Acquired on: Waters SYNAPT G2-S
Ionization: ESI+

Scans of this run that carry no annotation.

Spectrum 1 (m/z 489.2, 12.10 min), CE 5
strong (>30%): 489.2
medium (5-30%): 489.3 489.2 472.3 469.3 448.6 386.9 309.0 292.0 72.4

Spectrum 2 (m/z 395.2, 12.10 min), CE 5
strong (>30%): 395.3 395.2 395.2 340.5 337.2 326.7 225.1 225.1 151.5 84.6

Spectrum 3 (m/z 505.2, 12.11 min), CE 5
strong (>30%): 505.2 497.9 429.6 225.9 220.1 215.4 196.1 170.7 141.5 88.3

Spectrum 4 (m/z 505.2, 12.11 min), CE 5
strong (>30%): 505.2 468.0 436.8 388.3 341.9 310.7 285.1 176.8
medium (5-30%): 439.9 95.4

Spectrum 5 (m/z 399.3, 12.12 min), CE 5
strong (>30%): 399.3 361.5 329.5 301.6 284.1 280.1 180.2 97.7 92.2 68.1

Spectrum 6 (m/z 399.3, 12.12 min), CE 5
strong (>30%): 399.2 335.4 175.1 70.2
medium (5-30%): 399.3 387.4 299.2 294.9 254.1 130.2

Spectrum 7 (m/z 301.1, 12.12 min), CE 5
strong (>30%): 301.2 301.1 262.3 253.0 169.4 116.0 81.2 68.7 66.0 62.2

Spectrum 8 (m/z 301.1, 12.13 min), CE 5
strong (>30%): 301.1 126.1
medium (5-30%): 287.2 275.1 272.1 229.5 220.2 192.1 185.4 110.3

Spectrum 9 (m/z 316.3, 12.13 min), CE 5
strong (>30%): 316.3 230.5 220.5 214.1 198.1 142.4 141.1 62.6
medium (5-30%): 116.0 54.0

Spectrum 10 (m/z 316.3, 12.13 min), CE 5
strong (>30%): 316.3 279.1 276.0 180.3 178.6 165.2 123.4 102.0 94.3 57.9

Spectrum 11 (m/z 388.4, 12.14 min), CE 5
strong (>30%): 388.4 379.4 368.5 340.3 228.1 167.3 135.9 119.5 98.8 52.4

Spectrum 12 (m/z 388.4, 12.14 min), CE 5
strong (>30%): 388.4
medium (5-30%): 388.3 370.1 362.1 296.3 284.6 280.8 209.4 140.7 115.4

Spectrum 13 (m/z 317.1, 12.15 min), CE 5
strong (>30%): 317.1 309.4 227.1 221.0 195.3 127.6 62.8
medium (5-30%): 194.0 176.6 108.9

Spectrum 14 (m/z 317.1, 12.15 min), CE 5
strong (>30%): 317.1
medium (5-30%): 292.2 276.1 269.5 257.2 257.0 245.1 178.1 146.0 133.8

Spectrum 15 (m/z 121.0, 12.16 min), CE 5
strong (>30%): 116.7 109.4 107.1 105.0 103.2 100.7 88.6 80.9 72.8 59.0

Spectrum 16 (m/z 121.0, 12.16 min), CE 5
strong (>30%): 121.0 86.6 65.9 65.1

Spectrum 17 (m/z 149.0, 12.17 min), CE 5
strong (>30%): 149.0
medium (5-30%): 128.1 121.0 109.4 99.0 93.0 78.8 77.9 76.0 65.0

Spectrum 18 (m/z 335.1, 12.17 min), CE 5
strong (>30%): 335.1
medium (5-30%): 335.5 335.2 335.2 261.3 237.0 194.9 73.2 68.8 57.1

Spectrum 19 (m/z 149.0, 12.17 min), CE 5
strong (>30%): 149.0 121.0
medium (5-30%): 149.1 149.0 138.2 118.2 110.1 93.0 84.2 65.0

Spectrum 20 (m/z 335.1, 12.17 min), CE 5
strong (>30%): 335.1 267.2 255.2 151.3
medium (5-30%): 324.6 292.9 279.9 206.1 173.9 70.4

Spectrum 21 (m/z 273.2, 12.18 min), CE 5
strong (>30%): 273.2 255.2 225.1 205.5 159.6 158.9 113.2 61.6
medium (5-30%): 161.8 82.7

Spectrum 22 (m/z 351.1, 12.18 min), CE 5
strong (>30%): 351.3 351.1 312.1 267.0 208.3 199.0 190.6 158.0
medium (5-30%): 210.5 72.9

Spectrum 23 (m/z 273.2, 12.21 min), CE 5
strong (>30%): 273.2 255.2 175.1
medium (5-30%): 258.7 212.2 212.1 167.1 138.0 131.1

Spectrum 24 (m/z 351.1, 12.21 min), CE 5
strong (>30%): 313.0 311.3 152.8
medium (5-30%): 351.2 351.2 314.1 301.8 73.0

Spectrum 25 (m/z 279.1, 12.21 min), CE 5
strong (>30%): 279.1
medium (5-30%): 250.9 201.0 149.0
weak (<5%): 274.9 247.5 235.0 145.7 121.1 55.0

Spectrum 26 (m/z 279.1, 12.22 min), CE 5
strong (>30%): 279.1 201.0
medium (5-30%): 149.0 104.5
weak (<5%): 263.1 253.1 233.2 173.1 114.6 73.5

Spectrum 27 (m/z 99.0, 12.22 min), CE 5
strong (>30%): 99.1 96.9 94.6 91.5 86.3 80.8 76.3 65.3 64.1 57.3

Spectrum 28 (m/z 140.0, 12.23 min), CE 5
strong (>30%): 140.3 101.0 99.5 99.0
medium (5-30%): 140.0 140.0 109.9 103.0

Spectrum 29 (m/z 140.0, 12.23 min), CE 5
strong (>30%): 129.9 128.1 125.1 124.1 123.1 122.0 99.0 99.0

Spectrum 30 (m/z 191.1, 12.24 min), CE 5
strong (>30%): 176.7 172.2 142.1 115.1 97.5 93.2 85.0 79.4 69.6 53.6

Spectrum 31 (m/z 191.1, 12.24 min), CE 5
strong (>30%): 191.1 179.9 174.1 163.1
medium (5-30%): 191.2 163.2 154.4 95.1 69.9

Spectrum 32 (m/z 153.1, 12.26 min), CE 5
strong (>30%): 138.4 113.7 88.9 79.1 76.3 72.9 69.2 66.5 65.4 52.5

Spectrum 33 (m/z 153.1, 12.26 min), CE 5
strong (>30%): 115.7 114.5 82.8 75.7 60.3
medium (5-30%): 141.1 135.4 114.0 81.2

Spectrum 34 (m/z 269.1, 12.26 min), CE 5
strong (>30%): 269.1
medium (5-30%): 255.7 254.6 254.1 186.5 183.0 175.8 162.4 73.5 65.2

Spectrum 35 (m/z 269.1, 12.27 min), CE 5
strong (>30%): 269.1
medium (5-30%): 269.1 235.5 208.9 207.8 185.0 165.1 121.1 111.1 81.3

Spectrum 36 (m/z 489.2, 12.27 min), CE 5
strong (>30%): 489.2 470.6 453.2 437.3 414.4 407.1 391.2 176.6 167.2 70.3

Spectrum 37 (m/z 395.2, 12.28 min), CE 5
strong (>30%): 395.2 395.2 273.8 202.5 176.1 150.0 97.5
medium (5-30%): 365.2 235.7 102.9

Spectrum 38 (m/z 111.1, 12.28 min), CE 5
strong (>30%): 111.1 99.0 55.2

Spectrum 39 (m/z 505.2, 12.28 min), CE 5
strong (>30%): 489.9 444.3 441.1 428.2 401.6 374.2 173.1 96.1 86.1

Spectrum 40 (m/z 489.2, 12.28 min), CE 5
strong (>30%): 489.2
medium (5-30%): 471.3 428.6 420.6 381.3 331.4 328.1 278.2 168.7 120.9

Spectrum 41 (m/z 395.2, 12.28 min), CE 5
strong (>30%): 395.2
medium (5-30%): 348.2 310.2 273.2 247.9 234.2 227.2 210.9 199.1 197.0

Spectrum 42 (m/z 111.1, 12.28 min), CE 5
strong (>30%): 111.1 102.4
medium (5-30%): 94.1 79.3

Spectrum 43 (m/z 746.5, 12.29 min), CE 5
strong (>30%): 746.5 715.8 619.1 536.1 534.1 532.2 445.5 366.9 121.6 88.1

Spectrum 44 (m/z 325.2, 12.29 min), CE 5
strong (>30%): 325.4 320.4 293.2 251.5 245.2 233.0 223.1 215.0 124.1 123.0

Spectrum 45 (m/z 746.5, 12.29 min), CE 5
strong (>30%): 746.6 746.5 746.5 546.7 516.3 227.2 178.7 95.6 74.1 59.1

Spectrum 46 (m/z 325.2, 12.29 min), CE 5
strong (>30%): 325.2 219.9 95.1
medium (5-30%): 325.3 325.1 285.1 284.2 251.1 235.4 89.4

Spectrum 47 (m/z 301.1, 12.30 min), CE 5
strong (>30%): 301.1 251.0 241.8 192.7 182.7 172.1 149.7 126.2 125.5 106.3

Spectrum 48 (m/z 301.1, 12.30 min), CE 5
strong (>30%): 301.1 171.4 152.5
medium (5-30%): 301.2 297.3 257.0 236.9 236.4 163.1 52.1

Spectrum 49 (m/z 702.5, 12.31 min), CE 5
strong (>30%): 702.5
medium (5-30%): 497.9 477.2 428.1 373.9 298.5 286.6 207.8 77.9 75.4

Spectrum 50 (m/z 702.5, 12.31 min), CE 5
strong (>30%): 702.5 661.5 652.8 641.9 598.9 146.4 133.1 111.6 99.5 86.5

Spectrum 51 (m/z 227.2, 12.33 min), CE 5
strong (>30%): 227.2 184.2 160.2 130.2 126.0 87.6 78.5 70.7 69.3 63.8

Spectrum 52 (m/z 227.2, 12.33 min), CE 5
strong (>30%): 227.2
medium (5-30%): 212.3 190.1 107.1 83.6 81.1 77.3 76.0 57.5 51.6

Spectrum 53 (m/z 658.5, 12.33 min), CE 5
strong (>30%): 658.5 625.9 605.2 301.1 227.2 175.8 133.3 120.4 94.4 78.1

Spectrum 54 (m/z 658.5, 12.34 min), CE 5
strong (>30%): 658.5 658.5 641.5 466.7 227.2
medium (5-30%): 532.7 513.6 505.5 417.7 252.0

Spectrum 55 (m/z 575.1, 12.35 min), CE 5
strong (>30%): 575.1 490.8 305.1 291.8 190.0 178.1 156.6
medium (5-30%): 553.0 208.2 143.3

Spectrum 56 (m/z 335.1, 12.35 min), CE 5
strong (>30%): 335.1 335.1 220.4 109.9 109.6 70.4 52.2
medium (5-30%): 335.2 335.0 117.8

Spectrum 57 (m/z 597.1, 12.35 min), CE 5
strong (>30%): 597.1 597.1 444.7 159.1
medium (5-30%): 480.0 458.6 259.6 250.4 170.1 71.4

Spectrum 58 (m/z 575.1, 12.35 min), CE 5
strong (>30%): 575.1
medium (5-30%): 535.2 311.4
weak (<5%): 575.3 575.3 537.1 531.7 521.1 452.6 373.6

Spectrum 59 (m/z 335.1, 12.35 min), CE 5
strong (>30%): 335.3 335.2 335.1 335.1 301.1 216.6 107.6 82.3
medium (5-30%): 237.4 220.7

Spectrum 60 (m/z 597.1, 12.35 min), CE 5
strong (>30%): 597.1 597.1
medium (5-30%): 579.3 550.7 531.1 361.4 220.7 153.7
weak (<5%): 519.7 331.2
